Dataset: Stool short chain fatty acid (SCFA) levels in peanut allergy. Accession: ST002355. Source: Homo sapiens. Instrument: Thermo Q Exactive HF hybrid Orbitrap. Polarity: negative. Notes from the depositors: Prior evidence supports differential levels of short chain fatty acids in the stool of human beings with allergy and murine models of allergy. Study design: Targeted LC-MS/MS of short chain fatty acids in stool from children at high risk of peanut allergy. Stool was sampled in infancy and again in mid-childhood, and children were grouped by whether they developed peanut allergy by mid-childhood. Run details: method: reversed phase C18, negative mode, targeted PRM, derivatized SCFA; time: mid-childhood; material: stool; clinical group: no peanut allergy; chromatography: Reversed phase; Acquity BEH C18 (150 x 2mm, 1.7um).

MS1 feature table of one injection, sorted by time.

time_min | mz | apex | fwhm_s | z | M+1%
5.81 | 249.9340 | 1.6e4 | 24 | - | -
5.81 | 194.9455 | 1.4e4 | 34 | - | -
5.81 | 447.1757 | 1.4e4 | 1 | - | -
5.81 | 159.9806 | 9.9e3 | 5 | - | -
5.81 | 273.1339 | 9.3e3 | 7 | - | -
5.81 | 242.8745 | 8.5e3 | 3 | - | -
5.81 | 333.8769 | 8.0e3 | 8 | - | -
5.81 | 284.8856 | 1.2e4 | 57 | - | -
5.81 | 327.9733 | 9.6e3 | 66 | - | -
5.82 | 351.9005 | 1.2e4 | 39 | - | -
5.82 | 274.9598 | 7.0e3 | 17 | - | -
5.82 | 175.0600 | 7.0e3 | 7 | - | -
5.83 | 324.9419 | 8.1e3 | 10 | - | -
5.83 | 215.0664 | 8.0e3 | 2 | - | -
5.83 | 306.8581 | 6.2e3 | 6 | - | -
5.84 | 273.9178 | 1.5e4 | 27 | - | -
5.84 | 339.9079 | 1.4e4 | 16 | - | -
5.84 | 282.9492 | 6.4e3 | 14 | - | -
5.84 | 259.1181 | 6.3e3 | 2 | - | -
5.84 | 174.9138 | 2.0e4 | 8 | - | -
5.84 | 330.8985 | 1.5e4 | 69 | - | -
5.84 | 244.8874 | 1.4e4 | 60 | - | -
5.84 | 312.8843 | 9.9e3 | 16 | - | -
5.84 | 250.0462 | 9.8e3 | 2 | - | -
5.84 | 191.9304 | 7.6e3 | 2 | - | -
5.84 | 282.0726 | 6.7e3 | 2 | - | -
5.85 | 411.8806 | 6.3e3 | 3 | - | -
5.85 | 187.9408 | 7.3e3 | 27 | - | -
5.85 | 198.9216 | 7.9e3 | 2 | - | -
5.85 | 322.8924 | 6.3e3 | 6 | - | -
5.86 | 333.9145 | 6.2e3 | 2 | - | -
5.86 | 325.9005 | 1.2e4 | 65 | - | -
5.87 | 181.9308 | 7.3e3 | 40 | - | -
5.87 | 163.9401 | 6.2e3 | 5 | - | -
5.87 | 259.0131 | 9.0e3 | 27 | - | -
5.87 | 204.9657 | 7.3e3 | 3 | - | -
5.87 | 244.9389 | 7.0e3 | 3 | - | -
5.87 | 209.0116 | 6.6e3 | 3 | - | -
5.88 | 214.1440 | 8.1e3 | 16 | - | -
5.88 | 259.8156 | 7.0e3 | 19 | - | -
5.88 | 187.8877 | 6.4e3 | 4 | - | -
5.88 | 252.0983 | 2.8e4 | 3 | - | -
5.88 | 189.8696 | 1.0e4 | 58 | - | -
5.88 | 315.0943 | 1.0e4 | 2 | - | -
5.88 | 301.9051 | 7.4e3 | 7 | - | -
5.88 | 222.9186 | 7.3e3 | 2 | - | -
5.88 | 398.8858 | 6.2e3 | 3 | - | -
5.88 | 317.1234 | 6.1e3 | 2 | - | -
5.89 | 429.8587 | 1.5e4 | 79 | - | -
5.89 | 261.8918 | 1.2e4 | 43 | - | -
5.89 | 263.8889 | 8.8e3 | 61 | - | -
5.89 | 287.9053 | 7.0e3 | 10 | - | -
5.89 | 375.8431 | 6.4e3 | 2 | - | -
5.89 | 172.8668 | 9.0e3 | 41 | - | -
5.89 | 390.8738 | 8.8e3 | 34 | - | -
5.89 | 460.8563 | 6.4e3 | 6 | - | -
5.89 | 181.0154 | 1.1e4 | 20 | - | -
5.89 | 227.0529 | 1.0e4 | 27 | - | -
5.89 | 294.0728 | 7.3e3 | 2 | - | -
5.89 | 424.9109 | 6.6e3 | 5 | - | -
5.89 | 192.9700 | 6.5e3 | 4 | - | -
5.90 | 174.9962 | 1.8e4 | 9 | - | -
5.90 | 238.8703 | 8.3e3 | 27 | - | -
5.90 | 352.9115 | 6.6e3 | 5 | - | -
5.90 | 152.8824 | 6.4e3 | 1 | - | -
5.90 | 180.9296 | 1.1e4 | 4 | - | -
5.90 | 231.8625 | 6.4e3 | 13 | - | -
5.90 | 329.1059 | 6.4e3 | 3 | - | -
5.91 | 197.9221 | 7.6e3 | 8 | - | -
5.91 | 266.9940 | 7.6e3 | 28 | - | -
5.91 | 350.9232 | 7.2e3 | 7 | - | -
5.91 | 390.8913 | 6.5e3 | 1 | - | -
5.91 | 161.0443 | 6.2e3 | 2 | - | -
5.91 | 255.8214 | 1.8e4 | 62 | - | -
5.91 | 187.8725 | 1.7e4 | 63 | - | -
5.91 | 368.9187 | 7.0e3 | 19 | - | -
5.92 | 209.8329 | 2.9e4 | 48 | - | -
5.92 | 369.9051 | 8.4e3 | 37 | - | -
5.92 | 291.8740 | 7.1e3 | 6 | - | -
5.92 | 228.0409 | 7.0e3 | 9 | - | -
5.92 | 172.8291 | 6.9e3 | 3 | - | -
5.92 | 200.0094 | 6.7e3 | 3 | - | -
5.92 | 189.0758 | 1.1e4 | 22 | - | -
5.92 | 265.9100 | 7.7e3 | 18 | - | -
5.92 | 464.8684 | 7.3e3 | 6 | - | -
5.92 | 247.9230 | 2.0e4 | 68 | - | -
5.92 | 362.8743 | 1.4e4 | 57 | - | -
5.92 | 168.8351 | 9.3e3 | 27 | - | -
5.92 | 411.8930 | 8.7e3 | 27 | - | -
5.92 | 203.8434 | 6.7e3 | 6 | - | -
5.92 | 195.8099 | 6.4e3 | 4 | - | -
5.93 | 297.9001 | 1.5e4 | 68 | - | -
5.93 | 156.0653 | 9.1e3 | 65 | - | -
5.93 | 210.9827 | 9.1e3 | 26 | - | -
5.93 | 151.0388 | 7.1e3 | 14 | - | -
5.93 | 170.8321 | 1.4e4 | 53 | - | -
5.93 | 264.9279 | 8.7e3 | 64 | - | -
5.94 | 326.8789 | 8.8e3 | 9 | - | -
5.94 | 198.9218 | 7.8e3 | 5 | - | -
5.94 | 247.8895 | 7.8e3 | 22 | - | -
5.95 | 337.0785 | 2.9e4 | 3 | - | -
5.95 | 189.1314 | 2.3e4 | 3 | - | -
5.95 | 162.8378 | 1.9e4 | 63 | - | -
5.95 | 327.0496 | 9.2e3 | 3 | - | -
5.95 | 452.8713 | 8.4e3 | 7 | - | -
5.95 | 416.2412 | 7.6e3 | 2 | - | -
5.95 | 152.8824 | 7.3e3 | 8 | - | -
5.96 | 200.9966 | 2.2e4 | 4 | - | -
5.96 | 340.0892 | 1.7e4 | 3 | - | -
5.96 | 323.0991 | 9.5e3 | 3 | - | -
5.96 | 160.8915 | 9.5e3 | 28 | - | -
5.96 | 250.0463 | 8.5e3 | 2 | - | -
5.96 | 313.0704 | 8.1e3 | 2 | - | -
5.96 | 388.8905 | 1.2e4 | 56 | - | -
5.96 | 308.9113 | 7.8e3 | 8 | - | -
5.96 | 168.9476 | 7.8e3 | 3 | - | -
5.96 | 204.9657 | 7.7e3 | 3 | - | -
5.97 | 277.0936 | 8.5e3 | 3 | - | -
5.97 | 295.8812 | 8.3e3 | 17 | - | -
5.97 | 356.1205 | 1.1e4 | 3 | - | -
5.97 | 430.8597 | 1.0e4 | 63 | - | -
5.97 | 325.8615 | 9.8e3 | 63 | - | -
5.97 | 383.8508 | 7.8e3 | 13 | - | -
5.97 | 424.9109 | 7.3e3 | 4 | - | -
5.97 | 398.8859 | 6.9e3 | 4 | - | -
5.97 | 433.8360 | 6.6e3 | 5 | - | -
5.98 | 157.8617 | 6.5e3 | 5 | - | -
5.98 | 172.8291 | 6.3e3 | 6 | - | -
5.98 | 293.1251 | 1.6e4 | 4 | - | -
5.99 | 291.8740 | 7.4e3 | 2 | - | -
6.00 | 284.0883 | 2.4e4 | 4 | - | -
6.00 | 180.9295 | 1.2e4 | 5 | - | -
6.00 | 464.8683 | 6.3e3 | 6 | - | -
6.01 | 160.8408 | 1.9e4 | 55 | - | -
6.01 | 320.0649 | 9.9e3 | 5 | - | -
6.01 | 347.0839 | 7.7e3 | 2 | - | -
6.02 | 357.0836 | 2.5e4 | 3 | - | -
6.02 | 233.9462 | 8.1e3 | 5 | - | -
6.02 | 345.8634 | 6.7e3 | 3 | - | -
6.02 | 173.0444 | 6.6e3 | 7 | - | -
6.02 | 164.0453 | 6.4e3 | 5 | - | -
6.03 | 265.1301 | 2.2e4 | 2 | - | -
6.03 | 336.1673 | 8.0e3 | 2 | - | -
6.03 | 493.2675 | 7.9e3 | 2 | - | -
6.03 | 267.8474 | 1.7e4 | 63 | - | -
6.03 | 180.9300 | 1.1e4 | 6 | - | -
6.03 | 189.1314 | 1.0e4 | 3 | - | -
6.04 | 165.9294 | 7.8e3 | 13 | - | -
6.04 | 175.0600 | 7.4e3 | 11 | - | -
6.04 | 213.0760 | 7.1e3 | 2 | - | -
6.04 | 209.0116 | 6.4e3 | 11 | - | -
6.04 | 285.0975 | 6.2e3 | 6 | - | -
6.05 | 279.9541 | 7.5e3 | 6 | - | -
6.05 | 384.8744 | 7.5e3 | 5 | - | -
6.05 | 239.8959 | 7.0e3 | 11 | - | -
6.05 | 261.1339 | 1.3e4 | 25 | - | -
6.05 | 213.0372 | 7.6e3 | 3 | - | -
6.05 | 267.9232 | 6.9e3 | 7 | - | -
6.05 | 250.9150 | 6.6e3 | 6 | - | -
6.06 | 426.8476 | 8.8e3 | 13 | - | -
6.06 | 201.1122 | 7.0e3 | 9 | - | -
6.06 | 231.0867 | 8.5e3 | 17 | - | -
6.06 | 246.9228 | 6.6e3 | 2 | - | -
6.06 | 166.0133 | 6.2e3 | 13 | - | -
6.07 | 323.1606 | 1.2e4 | 2 | - | -
6.07 | 366.8742 | 8.0e3 | 38 | - | -
6.07 | 373.9045 | 6.7e3 | 8 | - | -
6.07 | 174.9962 | 1.8e4 | 11 | - | -
6.07 | 240.9934 | 1.0e4 | 3 | - | -
6.07 | 399.9191 | 9.5e3 | 63 | - | -
6.07 | 326.8789 | 8.5e3 | 2 | - | -
6.07 | 216.8884 | 6.9e3 | 4 | - | -
6.08 | 267.0811 | 1.9e4 | 3 | - | -
6.08 | 322.1514 | 1.7e4 | 3 | - | -
6.08 | 317.9214 | 7.3e3 | 3 | - | -
6.08 | 259.9088 | 7.0e3 | 11 | - | -
6.08 | 333.9146 | 6.5e3 | 3 | - | -
6.08 | 329.1059 | 6.3e3 | 4 | - | -
6.08 | 176.8995 | 7.3e3 | 11 | - | -
6.08 | 213.0371 | 6.8e3 | 9 | - | -
6.08 | 318.9515 | 6.5e3 | 3 | - | -
6.08 | 334.0651 | 2.2e4 | 4 | - | -
6.08 | 153.9955 | 1.6e4 | 3 | - | -
6.08 | 362.1829 | 1.4e4 | 3 | - | -
6.08 | 251.9013 | 6.8e3 | 4 | - | -
6.08 | 289.8896 | 6.6e3 | 5 | - | -
6.08 | 226.1098 | 6.5e3 | 4 | - | -
6.09 | 307.1043 | 2.2e4 | 3 | - | -
6.09 | 239.0918 | 8.7e3 | 41 | - | -
6.09 | 168.9473 | 6.1e3 | 1 | - | -
6.10 | 273.1340 | 6.8e3 | 3 | - | -
6.10 | 388.8734 | 6.6e3 | 15 | - | -
6.11 | 287.9052 | 6.4e3 | 3 | - | -
6.11 | 219.8618 | 1.0e4 | 62 | - | -
6.11 | 243.9554 | 1.0e4 | 23 | - | -
6.11 | 172.8291 | 7.3e3 | 5 | - | -
6.11 | 245.8924 | 6.4e3 | 3 | - | -
6.12 | 416.1418 | 1.4e4 | 2 | - | -
6.12 | 308.0885 | 8.9e3 | 2 | - | -
6.12 | 369.8604 | 7.7e3 | 15 | - | -
